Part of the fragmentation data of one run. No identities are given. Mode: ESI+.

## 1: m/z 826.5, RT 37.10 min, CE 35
No.	MZ	intensity
1	345.2	402
2	432.1	430
3	476.6	431
4	486.2	576
5	567.8	596
6	611.9	488
7	664.1	461
8	687.9	411
9	695.3	968
10	738.3	661
11	743.6	1000
12	780.2	568
13	794.3	479
14	809.5	661

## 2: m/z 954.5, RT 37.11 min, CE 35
No.	MZ	intensity
1	285.3	502
2	291.2	339
3	364.3	339
4	462.3	273
5	533.4	454
6	543.5	308
7	612.3	605
8	643.3	405
9	644.2	414
10	679.6	542
11	714.4	561
12	792.4	1000
13	839.1	849
14	922.4	432

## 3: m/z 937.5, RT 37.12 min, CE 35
No.	MZ	intensity
1	534.4	92
2	551.3	67
3	613.4	97
4	627.3	458
5	645.3	183
6	695.5	200
7	713.4	557
8	747.5	106
9	775.6	182
10	799.4	65
11	851.5	1000
12	861.4	88
13	891.5	172
14	919.4	334

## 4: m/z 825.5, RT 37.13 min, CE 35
No.	MZ	intensity
1	453.2	430
2	457.3	768
3	485.1	622
4	533.7	757
5	547.3	952
6	563.3	859
7	581.1	967
8	611.4	566
9	625.1	485
10	653.6	504
11	663.3	1000
12	737.5	562
13	751.5	909
14	793.5	640

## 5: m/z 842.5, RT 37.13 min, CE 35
No.	MZ	intensity
1	337.6	192
2	473.9	226
3	494.4	117
4	514.6	293
5	550.1	402
6	551.0	142
7	680.5	533
8	704.2	261
9	744.2	454
10	754.5	403
11	759.4	537
12	760.4	1000
13	769.8	514
14	806.6	586

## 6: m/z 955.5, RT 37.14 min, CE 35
No.	MZ	intensity
1	442.3	276
2	534.3	1000
3	534.9	884
4	584.9	242
5	667.0	226
6	714.5	244
7	779.2	604
8	827.3	259
9	851.4	271
10	857.0	667
11	864.5	423
12	867.8	271
13	909.2	273
14	937.3	619

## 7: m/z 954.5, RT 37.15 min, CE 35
No.	MZ	intensity
1	526.0	182
2	526.6	354
3	534.3	1000
4	628.7	127
5	667.3	174
6	679.5	120
7	758.7	120
8	760.7	150
9	798.3	136
10	839.1	349
11	855.2	233
12	867.8	144
13	869.6	204
14	936.4	290

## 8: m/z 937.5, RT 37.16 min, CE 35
No.	MZ	intensity
1	465.2	57
2	551.3	43
3	597.4	48
4	627.3	459
5	645.3	71
6	695.3	100
7	713.4	531
8	727.4	65
9	742.4	44
10	775.3	168
11	839.4	92
12	851.4	1000
13	891.2	52
14	919.5	336

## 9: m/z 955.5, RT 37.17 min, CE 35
No.	MZ	intensity
1	356.3	714
2	390.2	479
3	442.2	812
4	488.2	342
5	534.4	1000
6	565.5	531
7	717.3	537
8	745.2	369
9	767.3	454
10	794.2	471
11	811.6	377
12	840.4	395
13	858.0	396
14	869.5	693

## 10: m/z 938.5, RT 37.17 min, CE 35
No.	MZ	intensity
1	405.3	59
2	627.2	440
3	628.1	431
4	646.4	120
5	696.4	103
6	713.4	274
7	714.5	525
8	715.3	63
9	748.5	63
10	776.5	286
11	840.5	55
12	851.5	154
13	852.4	1000
14	920.5	433

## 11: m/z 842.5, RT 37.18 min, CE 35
No.	MZ	intensity
1	480.3	743
2	488.2	835
3	492.0	445
4	586.4	558
5	668.3	407
6	680.3	521
7	689.1	493
8	690.9	477
9	742.2	701
10	745.3	506
11	760.1	684
12	812.1	650
13	824.3	552
14	826.3	1000

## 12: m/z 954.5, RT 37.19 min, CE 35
No.	MZ	intensity
1	357.0	437
2	488.3	443
3	526.3	376
4	534.2	1000
5	793.4	423
6	798.2	379
7	839.1	722
8	856.0	464
9	867.4	470
10	868.8	793
11	873.5	485
12	877.3	367
13	881.8	489
14	936.4	357

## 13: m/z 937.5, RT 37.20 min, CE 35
No.	MZ	intensity
1	551.2	34
2	627.2	256
3	713.3	249
4	775.4	78
5	839.4	47
6	851.3	1000
7	919.4	302

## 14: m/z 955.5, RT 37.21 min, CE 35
No.	MZ	intensity
1	345.6	627
2	388.3	598
3	518.5	401
4	525.8	458
5	613.4	555
6	811.5	523
7	837.2	576
8	839.5	439
9	868.6	363
10	869.3	373
11	874.4	510
12	888.8	675
13	909.2	619
14	937.5	1000

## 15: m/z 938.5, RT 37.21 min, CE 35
No.	MZ	intensity
1	534.6	30
2	627.2	94
3	628.3	214
4	713.3	62
5	714.4	291
6	776.5	73
7	822.4	36
8	840.5	65
9	851.7	324
10	852.5	1000
11	919.9	30
12	920.5	333

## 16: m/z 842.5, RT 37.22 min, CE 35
No.	MZ	intensity
1	355.3	228
2	488.4	1000
3	505.2	435
4	624.6	203
5	627.4	293
6	662.4	232
7	665.6	308
8	689.9	257
9	711.4	242
10	730.8	262
11	743.3	306
12	782.9	216
13	796.2	772
14	824.4	547

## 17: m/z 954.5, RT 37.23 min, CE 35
No.	MZ	intensity
1	551.3	246
2	581.3	345
3	613.1	263
4	644.2	205
5	678.8	281
6	728.9	267
7	792.6	516
8	867.3	738
9	868.3	1000
10	878.3	297
11	895.4	308
12	935.4	545
13	936.3	540
14	938.8	237

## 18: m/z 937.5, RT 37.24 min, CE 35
No.	MZ	intensity
1	627.2	108
2	713.3	122
3	775.5	31
4	839.4	41
5	851.3	1000
6	919.4	226

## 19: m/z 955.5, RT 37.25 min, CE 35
No.	MZ	intensity
1	386.2	397
2	501.6	272
3	511.3	272
4	534.4	1000
5	661.2	380
6	677.8	303
7	701.6	339
8	837.8	277
9	846.1	528
10	857.4	289
11	869.3	883
12	879.2	387
13	936.7	397
14	937.3	383

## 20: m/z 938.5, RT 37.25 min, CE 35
No.	MZ	intensity
1	627.2	99
2	628.2	130
3	713.3	55
4	714.4	144
5	776.4	46
6	840.4	45
7	851.5	222
8	852.4	1000
9	920.5	275

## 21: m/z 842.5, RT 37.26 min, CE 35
No.	MZ	intensity
1	273.3	328
2	461.4	287
3	488.3	905
4	551.4	423
5	627.1	360
6	628.4	336
7	644.9	308
8	645.6	344
9	647.4	426
10	662.6	277
11	696.0	502
12	777.3	310
13	818.8	945
14	823.9	1000

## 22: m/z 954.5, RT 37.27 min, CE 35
No.	MZ	intensity
1	427.6	222
2	534.3	417
3	662.5	136
4	791.4	117
5	792.4	480
6	795.6	134
7	839.2	130
8	855.4	130
9	867.4	882
10	868.5	1000
11	869.4	203
12	921.4	123
13	935.5	513
14	936.5	306

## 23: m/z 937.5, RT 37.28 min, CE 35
No.	MZ	intensity
1	627.3	127
2	713.4	131
3	839.3	43
4	851.3	1000
5	919.4	202

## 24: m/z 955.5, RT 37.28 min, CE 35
No.	MZ	intensity
1	511.7	286
2	521.1	142
3	534.2	784
4	535.2	316
5	597.3	208
6	723.4	253
7	781.6	268
8	793.4	222
9	794.7	197
10	811.2	249
11	868.3	306
12	869.4	1000
13	879.3	168
14	937.3	578

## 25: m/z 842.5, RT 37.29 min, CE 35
No.	MZ	intensity
1	480.1	410
2	488.8	467
3	505.3	475
4	525.6	495
5	542.8	563
6	547.9	508
7	549.4	638
8	587.0	573
9	627.0	968
10	700.3	721
11	726.2	412
12	806.6	611
13	809.7	394
14	824.5	1000

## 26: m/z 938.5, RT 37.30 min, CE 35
No.	MZ	intensity
1	627.3	73
2	628.2	116
3	713.3	35
4	714.4	120
5	776.4	39
6	840.6	38
7	851.6	231
8	852.4	1000
9	920.4	271

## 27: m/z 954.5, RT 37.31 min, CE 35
No.	MZ	intensity
1	356.4	253
2	365.2	193
3	520.7	249
4	534.3	389
5	630.3	164
6	713.4	163
7	768.5	159
8	796.5	214
9	867.5	355
10	868.2	1000
11	883.9	188
12	885.7	176
13	935.8	542
14	936.6	412

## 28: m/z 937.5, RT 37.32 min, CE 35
No.	MZ	intensity
1	627.3	139
2	713.3	117
3	775.5	32
4	839.4	35
5	851.3	1000
6	919.4	247

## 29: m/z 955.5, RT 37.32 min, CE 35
No.	MZ	intensity
1	365.1	380
2	402.1	300
3	463.4	482
4	511.6	358
5	518.4	274
6	520.2	446
7	526.8	266
8	543.0	458
9	662.0	305
10	793.4	384
11	869.4	1000
12	893.5	261
13	933.3	277
14	937.9	305

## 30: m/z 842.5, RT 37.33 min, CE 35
No.	MZ	intensity
1	488.3	470
2	551.2	487
3	553.2	748
4	555.3	692
5	581.3	541
6	663.0	777
7	684.4	614
8	744.6	657
9	756.5	853
10	775.1	1000
11	809.8	645
12	820.4	475
13	824.8	817
14	826.3	464

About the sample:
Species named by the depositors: Arabidopsis thaliana
MS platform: LTQ-FT (Thermo Fisher Scientific)
Sample: organism: Arabidopsis thaliana; genotype: wild-type; tissue: leaf
Study: Arabidopsis thaliana leaf metabolite analysis for a software test
